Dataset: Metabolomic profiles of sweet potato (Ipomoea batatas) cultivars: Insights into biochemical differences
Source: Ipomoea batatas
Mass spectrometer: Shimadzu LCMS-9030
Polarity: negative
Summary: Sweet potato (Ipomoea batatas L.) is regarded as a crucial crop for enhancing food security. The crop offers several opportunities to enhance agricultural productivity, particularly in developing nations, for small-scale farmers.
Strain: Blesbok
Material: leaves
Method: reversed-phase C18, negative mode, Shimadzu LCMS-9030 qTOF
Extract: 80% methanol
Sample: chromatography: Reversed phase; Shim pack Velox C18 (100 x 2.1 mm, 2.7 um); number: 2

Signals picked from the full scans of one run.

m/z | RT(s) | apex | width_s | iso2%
561.277 | 259 | 9.7e2 | 2 | -
573.237 | 259 | 1.6e3 | 13 | -
709.396 | 259 | 1.2e3 | 3 | -
615.173 | 259 | 1.2e3 | 5 | -
577.233 | 259 | 1.1e3 | 3 | -
771.308 | 259 | 1.0e3 | 5 | -
753.394 | 260 | 1.6e3 | 2 | -
699.269 | 260 | 1.6e3 | 5 | -
966.663 | 260 | 1.5e3 | 5 | -
318.146 | 260 | 1.1e3 | 5 | -
950.825 | 260 | 1.1e3 | 3 | -
617.225 | 260 | 2.9e3 | 15 | -
483.201 | 260 | 2.5e3 | 8 | -
648.222 | 260 | 9.7e2 | 5 | -
305.062 | 260 | 2.5e3 | 6 | -
453.223 | 260 | 1.7e3 | 12 | -
371.032 | 260 | 1.5e3 | 4 | -
209.118 | 260 | 1.5e3 | 4 | -
571.232 | 260 | 1.4e3 | 7 | -
351.050 | 260 | 1.2e3 | 5 | -
391.196 | 260 | 1.1e3 | 8 | -
495.192 | 260 | 1.0e3 | 2 | -
717.277 | 260 | 9.6e2 | 5 | -
387.203 | 260 | 1.4e3 | 4 | -
404.970 | 260 | 1.2e3 | 5 | -
549.242 | 260 | 1.1e3 | 2 | -
597.282 | 260 | 1.1e3 | 6 | -
967.666 | 260 | 1.0e3 | 5 | -
753.374 | 261 | 1.0e3 | 2 | -
425.182 | 261 | 9.2e2 | 5 | -
649.310 | 261 | 8.2e2 | 8 | -
390.193 | 261 | 3.3e3 | 5 | -
467.194 | 261 | 1.8e3 | 6 | -
443.191 | 261 | 8.1e2 | 3 | -
381.062 | 261 | 1.6e3 | 5 | -
618.228 | 261 | 1.5e3 | 12 | -
565.237 | 261 | 1.4e3 | 5 | -
669.276 | 261 | 1.3e3 | 6 | -
785.367 | 261 | 1.2e3 | 5 | -
710.348 | 261 | 1.5e3 | 6 | -
447.224 | 261 | 1.5e3 | 9 | -
490.281 | 261 | 1.5e3 | 6 | -
412.144 | 261 | 1.2e3 | 5 | -
400.182 | 261 | 1.2e3 | 3 | -
557.171 | 261 | 9.6e2 | 2 | -
793.240 | 261 | 9.4e2 | 5 | -
711.268 | 261 | 3.2e3 | 5 | -
583.237 | 261 | 1.2e3 | 3 | -
578.272 | 261 | 1.1e3 | 4 | -
533.297 | 261 | 1.1e3 | 11 | -
385.093 | 261 | 1.1e3 | 7 | -
417.214 | 262 | 2.5e3 | 5 | -
675.269 | 262 | 1.9e3 | 2 | -
480.200 | 262 | 8.3e2 | 23 | -
367.153 | 262 | 8.3e2 | 7 | -
563.246 | 262 | 1.3e3 | 4 | -
507.241 | 262 | 1.1e3 | 2 | -
549.253 | 262 | 1.0e3 | 2 | -
371.139 | 262 | 8.6e2 | 2 | -
475.156 | 262 | 8.5e2 | 6 | -
485.200 | 262 | 1.1e3 | 7 | -
567.253 | 262 | 8.5e2 | 4 | -
737.281 | 263 | 1.9e3 | 6 | -
477.181 | 263 | 1.6e3 | 7 | -
458.187 | 263 | 1.2e3 | 6 | -
435.338 | 263 | 9.9e2 | 2 | -
429.205 | 263 | 9.3e2 | 2 | -
517.266 | 263 | 9.0e2 | 14 | -
675.296 | 263 | 8.9e2 | 1 | -
399.180 | 263 | 2.4e3 | 6 | -
572.254 | 263 | 1.7e3 | 4 | -
781.273 | 263 | 1.4e3 | 5 | -
707.331 | 263 | 1.2e3 | 9 | -
641.263 | 263 | 9.0e2 | 3 | -
673.249 | 263 | 9.5e2 | 1 | -
674.292 | 263 | 2.7e3 | 6 | -
563.216 | 263 | 8.9e2 | 3 | -
724.239 | 263 | 3.0e3 | 5 | -
381.003 | 263 | 2.4e3 | 2 | -
523.240 | 263 | 1.0e3 | 12 | -
484.205 | 263 | 9.0e2 | 7 | -
507.244 | 264 | 1.3e3 | 3 | -
495.195 | 264 | 1.3e3 | 3 | -
663.304 | 264 | 2.9e3 | 4 | -
727.262 | 264 | 1.2e3 | 4 | -
683.275 | 264 | 1.0e3 | 6 | -
782.276 | 264 | 8.7e2 | 5 | -
447.255 | 264 | 8.7e2 | 13 | -
511.245 | 264 | 2.0e3 | 5 | -
589.324 | 264 | 2.0e3 | 18 | -
585.200 | 264 | 1.1e3 | 7 | -
687.264 | 264 | 1.0e3 | 5 | -
453.216 | 264 | 2.3e3 | 3 | -
677.280 | 264 | 8.3e2 | 2 | -
561.285 | 264 | 1.1e3 | 3 | -
414.276 | 264 | 1.1e3 | 3 | -
416.160 | 265 | 2.3e3 | 6 | -
380.993 | 265 | 1.9e3 | 12 | -
667.288 | 265 | 1.9e3 | 7 | -
664.308 | 265 | 1.7e3 | 5 | -
